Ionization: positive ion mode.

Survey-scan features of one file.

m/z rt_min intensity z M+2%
743.725 16.26 2.1e1 - -
519.462 16.26 2.1e1 - -
512.513 16.27 6.7e1 - -
560.511 16.27 6.2e1 1 -
628.579 16.27 5.6e1 - -
690.685 16.27 5.0e1 - -
659.624 16.27 4.6e1 - -
633.144 16.27 3.5e1 - -
742.724 16.27 2.6e1 - -
693.714 16.27 2.6e1 - -
454.435 16.27 1.5e1 - -
567.567 16.28 6.5e1 - -
265.963 16.28 5.8e1 - -
182.965 16.28 2.7e1 - -
611.518 16.28 2.1e1 - -
518.331 16.28 2.0e1 - -
450.385 16.28 1.8e1 - -
692.702 16.29 6.4e1 - -
563.538 16.29 5.4e1 - -
688.672 16.29 5.1e1 - -
587.531 16.29 3.6e1 - -
499.495 16.29 2.9e1 - -
492.455 16.29 2.7e1 - -
664.665 16.30 7.4e1 - -
614.554 16.30 6.4e1 - -
623.627 16.30 5.9e1 - -
651.664 16.30 4.2e1 - -
679.694 16.30 3.6e1 - -
443.338 16.30 3.6e1 - -
421.338 16.30 2.4e1 - -
760.762 16.30 1.8e1 - -
508.492 16.30 4.7e1 - -
506.458 16.30 3.6e1 - -
691.684 16.30 3.0e1 - -
136.022 16.30 2.3e1 - -
514.545 16.30 2.1e1 - -
593.579 16.31 7.9e1 - -
546.500 16.31 5.8e1 - -
565.554 16.31 5.8e1 - -
674.647 16.31 5.5e1 - -
654.588 16.31 3.7e1 - -
129.988 16.31 2.7e1 - -
742.707 16.31 2.1e1 - -
466.441 16.31 2.1e1 - -
529.423 16.31 1.9e1 - -
630.584 16.32 7.2e1 - -
631.597 16.32 5.8e1 - -
555.568 16.32 4.1e1 - -
478.438 16.32 2.4e1 - -
496.337 16.32 2.3e1 - -
574.525 16.33 8.1e1 - -
603.554 16.33 5.0e1 - -
704.708 16.33 4.3e1 - -
601.546 16.33 3.9e1 - -
670.638 16.33 3.8e1 - -
677.680 16.33 3.7e1 - -
675.669 16.33 3.3e1 - -
653.665 16.33 3.2e1 - -
393.298 16.33 2.0e1 - -
638.653 16.34 8.2e1 - -
678.686 16.34 6.2e1 - -
549.516 16.34 5.6e1 - -
482.462 16.34 4.2e1 - -
413.266 16.34 3.9e1 - -
716.692 16.34 3.7e1 - -
523.501 16.34 3.6e1 - -
509.484 16.34 3.4e1 - -
511.506 16.34 2.9e1 - -
536.521 16.35 8.3e1 - -
567.554 16.35 5.8e1 - -
647.628 16.35 5.0e1 - -
561.513 16.35 4.5e1 - -
612.635 16.35 3.7e1 - -
629.566 16.35 3.5e1 - -
514.530 16.35 3.1e1 - -
486.509 16.35 2.6e1 - -
746.751 16.35 2.0e1 - -
217.108 16.35 1.7e1 - -
534.492 16.35 6.3e1 - -
686.650 16.35 4.9e1 - -
551.527 16.35 4.9e1 - -
702.688 16.35 4.7e1 - -
684.633 16.35 3.9e1 - -
338.336 16.35 3.8e1 - -
544.490 16.35 3.6e1 - -
710.673 16.35 2.9e1 - -
186.152 16.35 2.3e1 - -
517.447 16.35 1.7e1 - -
522.499 16.36 7.9e1 - -
621.611 16.36 7.2e1 - -
607.591 16.36 7.1e1 - -
547.495 16.36 3.5e1 - -
573.511 16.36 2.8e1 - -
683.640 16.36 2.2e1 - -
548.514 16.37 8.0e1 - -
624.631 16.37 8.0e1 - -
658.625 16.37 6.7e1 - -
619.591 16.37 6.4e1 - -
532.482 16.37 4.6e1 - -
718.725 16.37 3.2e1 - -
487.361 16.37 3.0e1 - -
470.472 16.37 2.2e1 - -
326.880 16.37 2.1e1 - -
536.512 16.38 8.4e1 - -
565.548 16.38 6.8e1 - -
537.518 16.38 5.3e1 - -
563.524 16.38 5.2e1 - -
452.297 16.38 3.3e1 - -
490.430 16.38 2.2e1 - -
499.503 16.38 2.1e1 - -
182.969 16.38 2.1e1 - -
595.597 16.39 7.9e1 - -
674.658 16.39 6.9e1 - -
605.584 16.39 6.5e1 - -
583.585 16.39 4.5e1 - -
881.622 16.39 3.5e1 - -
184.983 16.39 3.3e1 - -
498.899 16.39 2.8e1 - -
513.514 16.39 2.6e1 - -
545.476 16.39 2.3e1 - -
762.741 16.39 2.0e1 - -
669.602 16.39 1.9e1 - -
510.503 16.40 6.7e1 - -
656.613 16.40 5.0e1 - -
692.699 16.40 5.0e1 - -
643.581 16.40 3.6e1 - -
740.698 16.40 1.9e1 - -
577.546 16.41 5.4e1 - -
665.671 16.41 5.2e1 - -
700.662 16.41 4.1e1 - -
724.672 16.41 3.0e1 - -
103.958 16.41 2.9e1 - -
719.703 16.41 2.1e1 - -
591.561 16.41 6.5e1 - -
569.571 16.41 5.4e1 - -
146.982 16.41 4.9e1 - -
645.608 16.41 4.4e1 - -
584.604 16.41 4.1e1 - -
671.616 16.41 3.7e1 - -
734.740 16.41 3.6e1 - -
105.954 16.41 1.6e1 - -
664.671 16.42 7.0e1 - -
595.587 16.42 6.9e1 - -
609.605 16.42 6.2e1 - -
541.547 16.42 3.6e1 - -
139.987 16.42 3.0e1 - -
495.460 16.42 1.9e1 - -
638.646 16.43 7.5e1 - -
621.599 16.43 6.5e1 - -
609.616 16.43 6.0e1 - -
589.554 16.43 5.2e1 - -
520.484 16.43 5.0e1 - -
555.557 16.43 4.5e1 - -
837.588 16.43 4.1e1 - -
601.521 16.43 3.5e1 - -
518.465 16.43 3.3e1 - -
584.512 16.43 2.8e1 - -
624.634 16.44 7.7e1 - -
141.981 16.44 1.6e1 - -
357.258 16.44 1.5e1 - -
637.642 16.45 5.3e1 - -
672.640 16.45 5.2e1 - -
666.684 16.45 4.6e1 - -
407.337 16.45 2.2e1 - -
102.092 16.45 2.1e1 - -
469.917 16.45 2.0e1 - -
802.765 16.45 1.9e1 - -
543.563 16.45 1.7e1 - -
631.577 16.46 5.4e1 - -
572.512 16.46 4.8e1 - -
692.709 16.46 4.5e1 - -
793.558 16.46 4.3e1 - -
484.489 16.46 3.5e1 - -
703.680 16.46 3.4e1 - -
530.462 16.46 3.0e1 - -
667.571 16.46 1.9e1 - -
1199.785 16.46 1.6e1 - -
548.519 16.46 8.1e1 - -
605.575 16.46 7.6e1 - -
619.585 16.46 7.1e1 - -
560.517 16.46 6.0e1 - -
265.960 16.46 5.8e1 - -
659.615 16.46 4.3e1 - -
146.984 16.46 4.1e1 - -
492.454 16.46 3.5e1 - -
573.523 16.46 3.3e1 - -
750.546 16.46 1.7e1 - -
756.727 16.46 1.5e1 - -
717.725 16.46 1.4e1 - -
540.541 16.47 8.0e1 - -
546.498 16.47 5.6e1 - -
500.522 16.47 2.2e1 - -
369.297 16.47 1.9e1 - -
673.888 16.47 1.8e1 - -
171.145 16.47 1.6e1 - -
534.500 16.48 6.6e1 - -
690.674 16.48 5.0e1 - -
663.666 16.48 4.5e1 - -
494.465 16.48 3.9e1 - -
158.966 16.49 7.6e1 - -
534.508 16.49 5.9e1 - -
512.520 16.49 5.7e1 - -
570.597 16.49 3.9e1 - -
720.732 16.49 2.6e1 - -
685.625 16.49 2.5e1 - -
536.517 16.50 8.3e1 - -
607.601 16.50 7.7e1 - -
574.532 16.50 6.9e1 - -
642.591 16.50 5.8e1 - -
586.528 16.50 5.4e1 - -
129.987 16.50 3.3e1 - -
663.469 16.50 2.4e1 - -
742.717 16.50 2.0e1 - -
170.098 16.50 1.7e1 - -
397.325 16.51 7.3e1 - -
630.592 16.51 7.2e1 - -
526.524 16.51 7.1e1 - -
508.484 16.51 5.5e1 - -
649.637 16.51 4.9e1 - -
657.603 16.51 4.4e1 - -
525.507 16.51 3.7e1 - -
710.667 16.51 3.2e1 - -
469.931 16.51 2.2e1 - -
603.557 16.52 6.0e1 - -
638.661 16.52 5.3e1 - -
551.533 16.52 4.8e1 - -
589.546 16.52 4.7e1 - -
434.369 16.52 2.7e1 - -
763.527 16.52 1.7e1 - -
577.539 16.52 6.2e1 - -
664.661 16.52 6.1e1 - -
537.906 16.52 3.1e1 - -
675.666 16.52 2.9e1 - -
527.547 16.52 2.1e1 - -
471.320 16.52 1.8e1 - -
701.690 16.52 1.5e1 - -
595.583 16.53 6.7e1 - -
556.580 16.53 3.9e1 - -
338.342 16.53 3.9e1 - -
341.268 16.53 1.9e1 - -
217.106 16.53 1.7e1 - -
452.418 16.53 1.6e1 - -
496.481 16.54 4.6e1 - -
549.512 16.54 4.2e1 - -
601.544 16.54 4.1e1 - -
661.480 16.54 3.8e1 - -
523.494 16.54 3.5e1 - -
500.515 16.54 3.4e1 - -
677.665 16.54 3.3e1 - -
704.698 16.55 4.7e1 - -
197.971 16.55 2.0e1 - -
611.516 16.55 1.9e1 - -
526.527 16.56 6.9e1 - -
623.619 16.56 6.2e1 - -
510.500 16.56 6.1e1 - -
672.629 16.56 5.6e1 - -
651.665 16.56 4.5e1 - -
639.669 16.56 2.7e1 - -
401.935 16.56 2.2e1 - -
802.780 16.56 2.1e1 - -
665.656 16.57 4.2e1 - -
734.761 16.57 3.6e1 - -
714.677 16.57 3.5e1 - -
684.645 16.57 3.4e1 - -
545.476 16.57 3.1e1 - -
480.454 16.57 2.5e1 - -
724.664 16.57 1.8e1 - -
493.456 16.57 1.6e1 - -
664.667 16.57 7.7e1 - -
610.181 16.57 6.8e1 1 42
688.668 16.57 6.0e1 - -
609.619 16.57 5.9e1 - -
546.492 16.57 3.9e1 - -
673.645 16.57 3.8e1 - -
494.473 16.57 3.7e1 - -
571.497 16.57 3.0e1 - -
385.292 16.57 2.3e1 - -
265.966 16.58 6.9e1 - -
628.581 16.58 5.6e1 - -
647.624 16.58 4.7e1 - -
702.677 16.58 4.3e1 - -
663.657 16.58 4.2e1 - -
523.501 16.58 3.5e1 - -
469.927 16.58 3.4e1 - -
547.495 16.58 3.1e1 - -
383.289 16.58 1.9e1 - -
624.637 16.59 7.5e1 - -
658.613 16.59 6.7e1 - -
623.635 16.59 6.5e1 - -
553.547 16.59 6.1e1 - -
556.567 16.59 4.3e1 - -
659.627 16.59 4.0e1 - -
129.990 16.59 3.9e1 - -
730.715 16.59 3.3e1 - -
486.493 16.59 3.1e1 - -
613.534 16.59 2.9e1 - -
569.464 16.59 2.1e1 - -
626.192 16.59 1.7e1 - -
115.087 16.60 4.9e1 - -
668.643 16.60 4.4e1 - -
551.530 16.60 4.4e1 - -
529.419 16.60 4.1e1 - -
684.631 16.60 3.9e1 - -
498.900 16.60 3.9e1 - -
677.647 16.60 3.7e1 - -
533.487 16.60 3.0e1 - -
653.668 16.60 2.6e1 - -
492.461 16.60 2.5e1 - -
613.619 16.60 2.3e1 - -
470.474 16.60 2.2e1 - -
471.341 16.60 2.2e1 - -
615.142 16.60 2.1e1 - -
651.554 16.60 1.9e1 - -
479.447 16.60 1.8e1 - -
530.833 16.60 1.5e1 - -
610.190 16.61 6.5e1 - -
522.506 16.61 6.1e1 - -
709.695 16.61 2.4e1 - -
705.699 16.61 2.4e1 - -
536.512 16.62 7.6e1 - -
565.539 16.62 6.2e1 - -
572.514 16.62 4.5e1 - -
714.682 16.62 3.9e1 - -
555.559 16.62 3.6e1 - -
667.684 16.62 3.3e1 - -
484.489 16.62 2.6e1 - -
478.440 16.62 2.1e1 - -
634.876 16.63 3.1e1 - -
454.428 16.63 1.7e1 - -
586.533 16.63 4.5e1 - -
441.347 16.63 4.2e1 - -
353.301 16.63 3.6e1 - -
687.657 16.63 3.6e1 - -
682.624 16.63 3.3e1 - -
718.716 16.63 3.0e1 - -
452.416 16.63 1.6e1 - -
401.278 16.63 1.5e1 - -
614.553 16.64 6.0e1 - -
539.535 16.64 4.3e1 - -
643.591 16.64 4.2e1 - -
469.935 16.64 3.4e1 - -
502.425 16.64 1.9e1 - -
462.851 16.64 1.8e1 - -
722.775 16.64 1.6e1 - -
398.330 16.64 1.6e1 - -
762.770 16.64 1.5e1 - -
645.600 16.65 4.4e1 - -
631.602 16.65 4.4e1 - -
706.710 16.65 4.2e1 1 -
518.463 16.65 3.8e1 - -
338.342 16.65 3.8e1 - -
675.673 16.65 3.2e1 - -
738.701 16.65 1.7e1 - -
430.915 16.66 7.3e1 - -
524.519 16.66 6.0e1 - -
362.923 16.66 5.5e1 - -
563.527 16.66 4.7e1 - -
279.158 16.66 3.5e1 - -
530.461 16.66 2.8e1 - -
519.457 16.66 2.0e1 - -
421.339 16.66 1.7e1 - -
510.495 16.67 6.5e1 - -
526.536 16.67 5.6e1 - -
635.625 16.67 5.3e1 - -
639.665 16.67 3.0e1 - -
167.032 16.67 2.5e1 - -
703.674 16.67 2.2e1 - -
144.985 16.68 6.9e1 - -
581.573 16.68 5.8e1 - -
688.657 16.68 5.3e1 - -
102.089 16.68 2.6e1 - -
136.022 16.68 2.2e1 - -
766.714 16.68 2.0e1 - -
631.592 16.68 6.5e1 - -
674.657 16.68 6.1e1 - -
718.721 16.68 4.3e1 - -
805.545 16.68 2.5e1 - -
508.485 16.69 4.9e1 - -
551.523 16.69 4.6e1 - -
525.510 16.69 3.8e1 - -
443.330 16.69 3.6e1 - -
740.690 16.69 1.9e1 - -
357.264 16.69 1.7e1 - -
261.146 16.69 1.6e1 - -
607.582 16.70 6.5e1 - -
614.558 16.70 6.5e1 - -
656.606 16.70 5.6e1 - -
569.579 16.70 4.7e1 - -
661.641 16.70 3.9e1 - -
712.671 16.70 2.8e1 - -
605.895 16.70 2.2e1 - -
513.386 16.70 1.6e1 - -
774.764 16.70 1.5e1 - -
535.487 16.71 3.9e1 - -
415.283 16.71 3.7e1 - -
625.651 16.71 3.4e1 - -
536.515 16.72 7.8e1 - -
617.579 16.72 4.5e1 - -
587.523 16.72 3.9e1 - -
685.429 16.72 2.3e1 - -
